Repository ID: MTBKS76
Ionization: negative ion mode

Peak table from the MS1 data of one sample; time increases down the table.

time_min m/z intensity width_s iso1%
45.99 1049.518 1.2e3 10 -
45.99 652.025 9.9e2 56 -
46.03 160.957 6.0e3 34 -
46.03 1259.631 3.5e3 15 61
46.11 174.956 1.2e3 182 -
46.24 659.294 7.4e3 18 35
46.24 527.251 2.1e3 16 -
46.24 1021.490 1.6e3 10 -
46.24 483.224 1.5e3 13 -
46.24 615.304 1.5e3 18 -
46.24 463.914 1.1e3 318 -
46.24 109.481 1.0e3 53 -
46.24 681.276 9.8e2 15 -
46.28 348.920 4.1e3 646 12
46.28 687.580 1.3e3 317 -
46.33 569.225 2.2e3 16 -
46.33 1019.547 1.9e3 11 -
46.37 1455.629 1.2e3 64 -
46.41 701.414 1.0e3 11 -
46.46 1017.533 1.8e3 11 44
46.60 655.299 1.1e3 11 -
46.60 310.931 1.1e3 145 -
46.64 615.267 1.3e3 16 -
46.69 160.957 6.0e3 16 -
46.78 1195.618 1.1e3 10 -
46.82 1019.546 1.4e3 10 -
46.95 1065.517 6.8e3 56 59
46.99 524.244 3.1e3 13 -
46.99 1017.533 1.4e3 11 -
47.09 1093.512 2.5e3 37 49
47.17 109.481 1.1e3 124 -
47.22 805.462 6.0e3 13 35
47.22 416.908 1.6e3 347 -
47.22 530.899 1.3e3 259 -
47.35 668.253 2.3e3 358 -
47.49 278.918 1.4e3 281 -
47.49 720.017 1.1e3 21 -
47.49 316.948 1.1e3 335 -
47.53 566.039 2.3e3 16 -
47.53 520.033 1.3e3 13 -
